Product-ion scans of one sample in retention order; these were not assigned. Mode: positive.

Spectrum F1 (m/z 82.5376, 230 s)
mz = 55.055 56.050 56.965 71.030
Rel. Int. = 1.00 0.12 0.66 0.71

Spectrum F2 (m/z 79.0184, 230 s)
mz = 51.870 56.966 61.011 62.019 63.426 63.998 79.022
Rel. Int. = 0.03 0.09 0.14 0.04 0.03 0.50 1.00

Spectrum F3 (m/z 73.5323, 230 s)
mz = 56.050 57.034
Rel. Int. = 1.00 0.38

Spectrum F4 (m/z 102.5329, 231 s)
mz = 56.965 70.013 79.018 88.024
Rel. Int. = 1.00 0.07 0.41 0.23

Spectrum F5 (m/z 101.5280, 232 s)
mz = 56.965 70.013 79.018 88.024
Rel. Int. = 1.00 0.20 0.54 0.15

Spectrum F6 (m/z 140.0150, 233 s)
mz = 56.966 74.097 80.946 114.089 116.965 116.973 116.986
Rel. Int. = 0.28 1.00 0.03 0.09 0.16 0.07 0.03

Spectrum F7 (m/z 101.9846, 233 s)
mz = 56.965 70.013 79.018 88.024
Rel. Int. = 1.00 0.16 0.51 0.26

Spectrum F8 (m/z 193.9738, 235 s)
mz = 58.066 107.049 135.044
Rel. Int. = 0.25 0.18 1.00

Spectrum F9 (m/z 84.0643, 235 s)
mz = 56.050 67.055
Rel. Int. = 1.00 0.03

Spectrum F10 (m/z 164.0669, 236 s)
mz = 56.965 81.945 82.014 84.960 100.025 117.966 118.035 123.015 123.040 139.982 140.030 140.982 141.025 141.050
Rel. Int. = 0.03 0.03 0.15 0.04 1.00 0.03 0.23 0.03 0.14 0.02 0.07 0.12 0.37 0.03

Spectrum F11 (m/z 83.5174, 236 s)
mz = 55.055 56.050 59.463 80.427
Rel. Int. = 0.14 1.00 0.10 0.12

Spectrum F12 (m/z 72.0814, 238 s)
mz = 53.039 55.019 55.055 56.050 57.058 72.081
Rel. Int. = 0.02 0.02 0.38 0.01 0.11 1.00

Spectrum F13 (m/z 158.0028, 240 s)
mz = 56.965 60.987 70.066 78.998 97.008 106.992 112.076 112.112 120.024 125.003 130.008 148.018 158.003
Rel. Int. = 0.04 0.02 0.02 0.22 0.70 0.59 0.03 0.03 0.07 1.00 0.11 0.12 0.03

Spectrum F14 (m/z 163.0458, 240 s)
mz = 76.928 80.945 84.960 98.956 105.034 116.966 122.019 138.034 139.982 140.030 163.046
Rel. Int. = 0.02 0.15 0.07 0.04 0.03 0.28 0.08 0.07 0.45 1.00 0.54

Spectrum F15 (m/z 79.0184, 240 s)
mz = 51.153 56.965 61.011 63.998 68.432 69.013 71.215 79.022
Rel. Int. = 0.05 0.04 0.18 0.49 0.04 0.05 0.07 1.00

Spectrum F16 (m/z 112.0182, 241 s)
mz = 56.966 60.045 61.040 68.008 70.942 77.013 84.056 86.018 89.002 95.024 98.008 107.013
Rel. Int. = 0.49 0.04 0.22 0.35 0.04 1.00 0.04 0.28 0.90 0.04 0.53 0.04

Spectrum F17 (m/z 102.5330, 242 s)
mz = 56.965 70.013 79.018 88.024
Rel. Int. = 1.00 0.12 0.50 0.21

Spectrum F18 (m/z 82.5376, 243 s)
mz = 55.055 56.050 56.966 71.030
Rel. Int. = 0.44 0.18 1.00 0.94

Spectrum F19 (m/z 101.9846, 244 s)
mz = 56.965 70.013 79.018 88.024
Rel. Int. = 1.00 0.11 0.55 0.23

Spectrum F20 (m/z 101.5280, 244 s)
mz = 56.965 70.013 79.018 88.024
Rel. Int. = 1.00 0.20 0.56 0.15

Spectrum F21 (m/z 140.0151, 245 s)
mz = 56.965 57.935 74.097 80.946 94.066 114.089 116.965 116.972 116.986
Rel. Int. = 0.30 0.02 1.00 0.02 0.02 0.10 0.14 0.08 0.02

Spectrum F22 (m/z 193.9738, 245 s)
mz = 58.066 107.049 135.044 138.055
Rel. Int. = 0.26 0.20 1.00 0.02

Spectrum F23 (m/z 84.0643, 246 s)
mz = 56.050
Rel. Int. = 1.00

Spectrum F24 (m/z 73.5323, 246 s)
mz = 55.823 56.050 57.034 57.071
Rel. Int. = 0.05 1.00 0.46 0.07

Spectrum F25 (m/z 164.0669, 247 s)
mz = 56.965 82.014 100.025 118.035 118.065 120.102 123.040 140.029 140.982 141.025 141.051 164.070
Rel. Int. = 0.03 0.14 1.00 0.23 0.02 0.03 0.16 0.02 0.08 0.30 0.03 0.04

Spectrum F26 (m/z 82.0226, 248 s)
mz = 56.965 79.018
Rel. Int. = 1.00 0.03

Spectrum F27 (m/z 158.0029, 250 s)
mz = 56.965 78.998 97.008 106.992 112.076 112.112 120.023 125.003 130.008 148.018 158.003
Rel. Int. = 0.05 0.24 0.68 0.62 0.03 0.04 0.05 1.00 0.11 0.13 0.03

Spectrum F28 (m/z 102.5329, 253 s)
mz = 56.965 70.013 79.018 88.024
Rel. Int. = 1.00 0.12 0.42 0.19

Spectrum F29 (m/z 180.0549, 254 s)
mz = 54.035 56.965 97.992 116.002 139.018 156.974 174.985
Rel. Int. = 0.05 1.00 0.29 0.15 0.04 0.03 0.18

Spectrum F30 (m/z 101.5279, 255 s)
mz = 56.965 70.013 79.018 88.024
Rel. Int. = 1.00 0.19 0.54 0.15

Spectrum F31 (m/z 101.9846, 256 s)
mz = 56.965 70.013 79.018 88.023
Rel. Int. = 1.00 0.16 0.51 0.25

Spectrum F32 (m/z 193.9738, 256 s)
mz = 58.066 107.049 135.044
Rel. Int. = 0.23 0.16 1.00

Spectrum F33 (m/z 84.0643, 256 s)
mz = 56.050 67.055
Rel. Int. = 1.00 0.03

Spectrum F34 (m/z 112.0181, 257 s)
mz = 56.966 61.040 68.008 70.943 77.013 84.081 86.018 88.005 89.002 98.007 100.029 101.950
Rel. Int. = 0.49 0.23 0.33 0.06 1.00 0.06 0.25 0.08 0.72 0.50 0.08 0.05

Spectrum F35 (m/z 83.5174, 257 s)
mz = 56.050 62.053 63.920
Rel. Int. = 1.00 0.17 0.17

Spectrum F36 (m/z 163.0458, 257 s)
mz = 56.965 76.928 80.946 84.960 98.956 105.034 116.966 117.070 122.019 138.034 139.982 140.030 145.065 163.046
Rel. Int. = 0.02 0.02 0.12 0.06 0.04 0.05 0.20 0.04 0.07 0.07 0.38 1.00 0.03 0.56

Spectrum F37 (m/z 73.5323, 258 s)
mz = 56.050 57.034 57.071 58.800
Rel. Int. = 1.00 0.43 0.08 0.05

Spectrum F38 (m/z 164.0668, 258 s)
mz = 56.966 82.014 100.025 102.092 117.966 118.035 118.066 120.102 123.040 140.029 140.982 141.025 141.050 164.070
Rel. Int. = 0.03 0.16 1.00 0.02 0.03 0.22 0.02 0.03 0.17 0.08 0.09 0.37 0.02 0.03

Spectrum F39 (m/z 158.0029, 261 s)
mz = 56.966 60.987 70.066 78.998 86.097 97.008 106.992 112.076 112.112 120.024 125.003 130.008 148.018 158.003
Rel. Int. = 0.06 0.02 0.02 0.20 0.02 0.65 0.57 0.03 0.04 0.07 1.00 0.10 0.09 0.03

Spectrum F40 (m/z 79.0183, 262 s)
mz = 61.011 61.730 62.991 63.998 71.166 79.022
Rel. Int. = 0.19 0.04 0.05 0.59 0.19 1.00

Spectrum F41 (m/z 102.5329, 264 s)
mz = 56.965 70.013 79.018 88.024
Rel. Int. = 1.00 0.08 0.42 0.21

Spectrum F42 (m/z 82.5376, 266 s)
mz = 55.055 56.966 71.001 71.005 71.030 80.050
Rel. Int. = 0.61 0.50 0.28 1.00 0.52 0.26

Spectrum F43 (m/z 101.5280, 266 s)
mz = 56.965 70.013 79.018 88.023
Rel. Int. = 1.00 0.20 0.56 0.15

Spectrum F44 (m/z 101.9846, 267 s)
mz = 56.965 70.013 79.018 88.023
Rel. Int. = 1.00 0.13 0.49 0.26

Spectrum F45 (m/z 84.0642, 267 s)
mz = 55.055 56.050 67.055 69.058
Rel. Int. = 0.02 1.00 0.03 0.03

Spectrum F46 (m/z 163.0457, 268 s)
mz = 80.945 84.960 95.050 98.956 105.034 116.966 122.019 138.034 139.982 140.030 163.046
Rel. Int. = 0.09 0.06 0.03 0.03 0.48 0.16 0.06 0.07 0.35 1.00 0.53

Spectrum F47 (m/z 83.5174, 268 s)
mz = 50.286 51.421 54.969 56.050 79.293
Rel. Int. = 0.12 0.13 0.14 1.00 0.13

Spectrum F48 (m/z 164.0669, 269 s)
mz = 82.014 100.025 105.034 106.037 118.035 118.066 120.102 123.040 136.076 139.029 140.030 140.982 141.025 141.051
Rel. Int. = 0.18 1.00 0.08 0.10 0.25 0.03 0.02 0.16 0.02 0.02 0.06 0.13 0.36 0.07

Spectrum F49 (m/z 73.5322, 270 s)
mz = 56.050 57.034
Rel. Int. = 1.00 0.39

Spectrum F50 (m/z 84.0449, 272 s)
mz = 56.050 84.045
Rel. Int. = 0.22 1.00

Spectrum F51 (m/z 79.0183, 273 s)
mz = 61.011 62.019 63.373 63.998 66.247 67.448 71.656 79.022
Rel. Int. = 0.21 0.04 0.04 0.53 0.03 0.03 0.05 1.00

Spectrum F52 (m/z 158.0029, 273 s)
mz = 56.966 70.066 70.972 78.998 97.008 106.992 112.076 112.112 115.047 120.024 125.003 130.008 148.018 158.003
Rel. Int. = 0.05 0.03 0.02 0.24 0.67 0.56 0.04 0.03 0.03 0.08 1.00 0.12 0.13 0.03

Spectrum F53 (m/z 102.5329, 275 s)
mz = 56.965 70.013 79.018 88.023
Rel. Int. = 1.00 0.11 0.39 0.17

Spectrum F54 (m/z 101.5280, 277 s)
mz = 56.965 70.013 79.018 88.024
Rel. Int. = 1.00 0.19 0.54 0.16

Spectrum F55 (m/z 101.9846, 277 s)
mz = 56.965 70.013 79.018 88.024
Rel. Int. = 1.00 0.12 0.51 0.24

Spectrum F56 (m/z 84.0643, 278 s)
mz = 56.050 67.055
Rel. Int. = 1.00 0.03

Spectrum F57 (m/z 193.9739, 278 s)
mz = 56.965 58.066 107.049 135.044 152.947 170.957
Rel. Int. = 0.02 0.29 0.20 1.00 0.02 0.02

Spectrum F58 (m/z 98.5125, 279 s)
mz = 56.965 70.066
Rel. Int. = 1.00 0.03

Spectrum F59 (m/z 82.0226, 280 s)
mz = 56.965 70.926 79.019 79.076
Rel. Int. = 1.00 0.02 0.09 0.02

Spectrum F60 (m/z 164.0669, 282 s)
mz = 56.965 57.071 82.014 100.025 117.966 118.035 123.040 129.062 130.010 140.030 140.983 141.025 141.051 164.069
Rel. Int. = 0.08 0.03 0.15 1.00 0.03 0.19 0.18 0.03 0.06 0.06 0.05 0.25 0.03 0.03

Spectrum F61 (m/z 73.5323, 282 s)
mz = 56.050 57.034 57.395 61.598 62.289 70.220
Rel. Int. = 1.00 0.40 0.06 0.05 0.05 0.06

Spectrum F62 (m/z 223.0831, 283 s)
mz = 54.035 56.965 103.007 121.017 158.970 163.018 170.012 176.980 181.986 184.028 188.023 194.991 199.996 202.039
Rel. Int. = 0.15 0.41 0.21 0.08 0.07 0.09 0.08 1.00 0.09 0.13 0.24 0.12 0.80 0.24

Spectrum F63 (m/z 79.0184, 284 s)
mz = 61.011 62.019 63.998 71.657 79.022
Rel. Int. = 0.22 0.05 0.59 0.06 1.00

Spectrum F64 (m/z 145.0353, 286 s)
mz = 60.987 62.930 78.998 84.960 97.008 104.009 121.966 122.019 145.035
Rel. Int. = 0.05 0.02 0.07 0.02 0.11 0.04 0.05 1.00 0.12

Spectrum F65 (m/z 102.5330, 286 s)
mz = 56.965 70.013 79.018 88.024
Rel. Int. = 1.00 0.15 0.47 0.18

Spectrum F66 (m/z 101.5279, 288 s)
mz = 56.965 70.013 79.018 88.024
Rel. Int. = 1.00 0.18 0.53 0.16

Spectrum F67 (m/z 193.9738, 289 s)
mz = 58.066 107.049 135.044 170.958
Rel. Int. = 0.24 0.18 1.00 0.02

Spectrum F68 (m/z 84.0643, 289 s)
mz = 56.050 67.055
Rel. Int. = 1.00 0.04

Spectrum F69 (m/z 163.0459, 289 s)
mz = 56.965 80.946 84.960 98.956 105.034 116.966 122.019 138.034 139.982 140.030 163.046
Rel. Int. = 0.03 0.07 0.06 0.02 0.05 0.15 0.08 0.07 0.29 1.00 0.56

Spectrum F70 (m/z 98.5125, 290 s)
mz = 56.965 70.066
Rel. Int. = 1.00 0.03

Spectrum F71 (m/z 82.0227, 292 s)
mz = 56.965 67.042 67.510 70.301 70.304 76.516
Rel. Int. = 1.00 0.03 0.15 0.12 0.04 0.03

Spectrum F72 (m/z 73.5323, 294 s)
mz = 55.055 56.050 56.836 57.034 57.071 70.402 71.801
Rel. Int. = 0.37 1.00 0.06 0.32 0.13 0.05 0.10

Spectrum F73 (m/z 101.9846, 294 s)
mz = 56.965 70.013 79.018 88.024
Rel. Int. = 1.00 0.17 0.52 0.24

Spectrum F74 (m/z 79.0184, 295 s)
mz = 61.011 63.998 64.897 71.659 76.340 79.022
Rel. Int. = 0.32 0.60 0.04 0.10 0.04 1.00

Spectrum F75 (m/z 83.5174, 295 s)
mz = 56.050 57.200 66.358
Rel. Int. = 1.00 0.20 0.21

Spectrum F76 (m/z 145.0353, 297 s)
mz = 60.987 62.930 78.998 97.008 104.009 121.966 122.019 140.030 145.035
Rel. Int. = 0.04 0.02 0.06 0.10 0.04 0.05 1.00 0.02 0.12

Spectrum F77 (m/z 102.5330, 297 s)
mz = 56.965 70.013 79.018 88.024
Rel. Int. = 1.00 0.10 0.42 0.26

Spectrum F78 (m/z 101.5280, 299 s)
mz = 56.965 70.013 79.018 88.023
Rel. Int. = 1.00 0.18 0.52 0.15

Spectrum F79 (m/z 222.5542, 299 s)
mz = 56.965 82.995 85.011 97.992 116.002 122.009 158.969 171.992 174.985 176.980 181.986 194.991 199.996
Rel. Int. = 0.16 0.03 0.03 0.06 0.02 0.03 0.06 0.03 0.06 1.00 0.09 0.14 0.82

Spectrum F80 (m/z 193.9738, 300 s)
mz = 58.066 107.049 135.044 152.947 170.958
Rel. Int. = 0.25 0.16 1.00 0.02 0.02

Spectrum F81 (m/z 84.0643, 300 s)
mz = 56.050 67.055 69.058 69.973
Rel. Int. = 1.00 0.02 0.03 0.18

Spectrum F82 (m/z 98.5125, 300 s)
mz = 56.965 70.066
Rel. Int. = 1.00 0.02

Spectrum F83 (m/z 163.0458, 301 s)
mz = 76.929 80.946 84.960 98.956 105.034 116.966 122.019 138.034 139.982 140.030 163.046
Rel. Int. = 0.03 0.06 0.07 0.03 0.06 0.12 0.08 0.07 0.21 1.00 0.56

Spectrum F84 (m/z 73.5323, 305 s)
mz = 55.055 56.050 56.270 57.034 57.071
Rel. Int. = 0.32 1.00 0.07 0.48 0.09

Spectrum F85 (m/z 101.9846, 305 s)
mz = 56.965 70.013 79.018 88.024
Rel. Int. = 1.00 0.10 0.54 0.24

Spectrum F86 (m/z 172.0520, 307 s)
mz = 56.966 68.953 71.930 72.045 84.960 88.953 89.940 89.956 107.951 121.005 125.961 130.010 130.966 148.977
Rel. Int. = 0.20 0.09 0.17 0.11 0.10 0.34 0.38 0.09 0.41 0.20 0.28 0.28 0.84 1.00

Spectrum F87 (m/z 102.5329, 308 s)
mz = 56.965 70.013 79.018 88.024
Rel. Int. = 1.00 0.15 0.47 0.19

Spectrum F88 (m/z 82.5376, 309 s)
mz = 55.055 56.965 71.005 71.030
Rel. Int. = 0.60 0.41 1.00 0.36

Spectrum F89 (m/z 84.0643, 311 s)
mz = 56.050 67.055
Rel. Int. = 1.00 0.03

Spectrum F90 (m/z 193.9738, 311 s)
mz = 58.066 91.055 107.049 135.044 152.947 192.032
Rel. Int. = 0.27 0.05 0.19 1.00 0.02 0.03

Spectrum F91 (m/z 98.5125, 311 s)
mz = 56.050 56.965 70.066
Rel. Int. = 0.02 1.00 0.02

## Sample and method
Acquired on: Q Exactive Plus
Study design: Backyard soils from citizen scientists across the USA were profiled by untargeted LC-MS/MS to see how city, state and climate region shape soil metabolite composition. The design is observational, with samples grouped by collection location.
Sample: extract: methanol/dichloromethane/ethyl acetate/acetonitrile 1:1:1:1; method: C18 reverse phase, positive mode, Q Exactive Plus; state: CA; setting: city: Ladera Ranch; material: backyard soil
Data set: Universtiy of Oklahoma USA soils 2019
